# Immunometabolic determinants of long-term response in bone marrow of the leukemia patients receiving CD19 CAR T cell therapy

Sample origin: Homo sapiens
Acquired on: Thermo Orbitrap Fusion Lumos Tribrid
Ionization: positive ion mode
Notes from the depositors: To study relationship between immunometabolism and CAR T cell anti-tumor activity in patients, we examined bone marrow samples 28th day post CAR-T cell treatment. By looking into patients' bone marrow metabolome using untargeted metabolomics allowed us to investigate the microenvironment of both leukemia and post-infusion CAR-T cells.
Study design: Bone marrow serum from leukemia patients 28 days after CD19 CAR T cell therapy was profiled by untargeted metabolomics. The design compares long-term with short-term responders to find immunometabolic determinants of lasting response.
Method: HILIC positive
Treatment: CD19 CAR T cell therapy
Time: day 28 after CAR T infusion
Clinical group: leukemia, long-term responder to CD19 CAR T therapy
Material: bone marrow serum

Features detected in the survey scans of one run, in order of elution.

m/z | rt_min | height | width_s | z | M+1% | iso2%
394.3527 | 4.76 | 1.9e5 | 29 | - | - | -
125.0709 | 4.77 | 1.5e6 | 15 | 1 | 6 | -
701.5590 | 4.77 | 4.5e5 | 33 | - | - | -
199.0012 | 4.78 | 5.1e5 | 62 | - | - | -
106.0399 | 4.78 | 2.9e5 | 34 | - | - | -
352.3210 | 4.79 | 4.1e5 | 45 | - | - | -
132.0655 | 4.79 | 3.1e5 | 18 | - | - | -
319.2843 | 4.79 | 2.5e5 | 50 | - | - | -
458.2959 | 4.79 | 1.6e5 | 5 | - | - | -
214.1801 | 4.79 | 1.5e5 | 21 | - | - | -
102.1277 | 4.80 | 1.5e6 | 12 | 1 | 10 | -
178.2878 | 4.80 | 7.0e5 | 4 | - | - | -
242.2843 | 4.80 | 2.2e5 | 14 | - | - | -
265.1565 | 4.80 | 2.2e5 | 21 | - | - | -
109.0648 | 4.80 | 1.6e5 | 35 | - | - | -
705.5822 | 4.80 | 1.5e5 | 25 | - | - | -
162.0662 | 4.81 | 1.0e6 | 47 | - | - | -
109.1011 | 4.81 | 2.8e5 | 22 | - | - | -
294.2065 | 4.81 | 2.0e5 | 32 | - | - | -
650.4390 | 4.81 | 1.8e5 | 12 | - | - | -
222.1490 | 4.81 | 1.6e5 | 35 | - | - | -
363.1801 | 4.81 | 1.6e5 | 42 | - | - | -
118.0651 | 4.83 | 4.3e5 | 44 | - | - | -
267.1423 | 4.83 | 2.3e5 | 49 | - | - | -
286.0978 | 4.83 | 1.6e5 | 25 | - | - | -
97.0396 | 4.84 | 1.2e6 | 4 | - | - | -
88.0757 | 4.84 | 7.5e5 | 18 | - | - | -
221.0922 | 4.84 | 6.4e5 | 47 | - | - | -
163.0502 | 4.84 | 3.8e5 | 41 | - | - | -
264.1464 | 4.84 | 2.8e5 | 30 | - | - | -
165.0659 | 4.84 | 1.8e5 | 18 | - | - | -
130.1590 | 4.85 | 9.0e5 | 24 | - | - | -
165.1134 | 4.85 | 4.8e5 | 113 | - | - | -
446.1809 | 4.85 | 2.3e5 | 52 | - | - | -
388.2542 | 4.85 | 1.7e5 | 38 | - | - | -
81.0447 | 4.86 | 1.3e6 | 4 | - | - | -
137.0709 | 4.86 | 4.4e5 | 34 | - | - | -
113.0458 | 4.86 | 4.3e5 | 35 | - | - | -
352.3058 | 4.86 | 3.5e5 | 48 | - | - | -
300.2018 | 4.86 | 2.4e5 | 60 | - | - | -
177.0910 | 4.86 | 2.1e5 | 46 | - | - | -
122.0811 | 4.86 | 1.7e5 | 36 | - | - | -
234.1490 | 4.86 | 1.7e5 | 35 | - | - | -
366.3214 | 4.86 | 1.6e5 | 7 | - | - | -
107.0855 | 4.86 | 1.6e5 | 23 | - | - | -
675.5432 | 4.87 | 3.4e5 | 18 | - | - | -
227.2007 | 4.87 | 2.2e5 | 38 | - | - | -
301.2852 | 4.87 | 2.1e5 | 11 | - | - | -
160.0605 | 4.87 | 1.8e5 | 36 | - | - | -
152.0706 | 4.87 | 1.6e5 | 14 | - | - | -
247.0884 | 4.88 | 1.9e5 | 36 | - | - | -
97.0760 | 4.89 | 9.4e5 | 10 | - | - | -
178.2897 | 4.89 | 7.4e5 | 3 | - | - | -
395.2064 | 4.89 | 2.4e5 | 35 | - | - | -
506.2749 | 4.89 | 1.7e5 | 12 | - | - | -
178.2873 | 4.90 | 6.4e5 | 4 | - | - | -
271.2420 | 4.91 | 2.0e5 | 23 | - | - | -
88.0505 | 4.91 | 2.0e5 | 23 | - | - | -
142.1227 | 4.91 | 1.6e5 | 28 | - | - | -
102.0549 | 4.91 | 1.6e5 | 29 | - | - | -
97.0396 | 4.92 | 1.5e6 | 6 | - | - | -
88.0756 | 4.92 | 8.1e5 | 6 | - | - | -
97.0648 | 4.92 | 2.5e5 | 32 | - | - | -
80.0495 | 4.92 | 2.0e5 | 30 | - | - | -
579.2568 | 4.92 | 1.7e5 | 28 | - | - | -
238.1439 | 4.93 | 1.0e6 | 65 | - | - | -
296.1706 | 4.93 | 1.6e5 | 21 | - | - | -
81.0447 | 4.94 | 1.4e6 | 5 | - | - | -
74.0979 | 4.94 | 2.6e5 | 24 | - | - | -
336.3259 | 4.94 | 2.5e5 | 5 | - | - | -
87.0440 | 4.94 | 1.8e5 | 24 | - | - | -
153.1386 | 4.96 | 2.0e5 | 45 | - | - | -
165.1386 | 4.96 | 2.0e5 | 16 | - | - | -
186.2217 | 4.96 | 2.0e5 | 37 | - | - | -
676.5464 | 4.96 | 1.6e5 | 16 | - | - | -
220.1333 | 4.97 | 8.9e5 | 63 | - | - | -
152.0473 | 4.97 | 3.4e5 | 16 | - | - | -
578.2543 | 4.97 | 3.3e5 | 41 | - | - | -
127.0502 | 4.97 | 2.2e5 | 31 | - | - | -
109.0760 | 4.97 | 2.1e5 | 31 | - | - | -
197.1284 | 4.97 | 2.1e5 | 47 | - | - | -
148.1121 | 4.97 | 1.8e5 | 28 | - | - | -
231.1242 | 4.97 | 1.6e5 | 28 | - | - | -
275.0751 | 4.97 | 1.6e5 | 12 | - | - | -
139.1229 | 4.98 | 1.1e6 | 16 | 1 | 12 | -
290.2692 | 4.98 | 2.8e5 | 32 | - | - | -
149.0709 | 4.98 | 2.4e5 | 13 | - | - | -
336.3109 | 4.98 | 2.4e5 | 45 | - | - | -
214.2530 | 4.98 | 2.2e5 | 28 | - | - | -
196.1261 | 4.98 | 1.9e5 | 23 | - | - | -
134.0964 | 4.98 | 1.9e5 | 23 | - | - | -
311.1857 | 4.98 | 1.7e5 | 37 | - | - | -
472.3112 | 4.98 | 1.7e5 | 21 | - | - | -
97.0396 | 4.99 | 1.6e6 | 5 | - | - | -
161.0709 | 4.99 | 1.1e6 | 18 | 1 | 8 | -
202.2165 | 4.99 | 8.8e5 | 46 | - | - | -
256.3000 | 4.99 | 6.0e5 | 31 | - | - | -
329.3164 | 4.99 | 3.0e5 | 8 | - | - | -
506.3604 | 4.99 | 2.0e5 | 13 | - | - | -
97.0760 | 5.00 | 9.8e5 | 7 | - | - | -
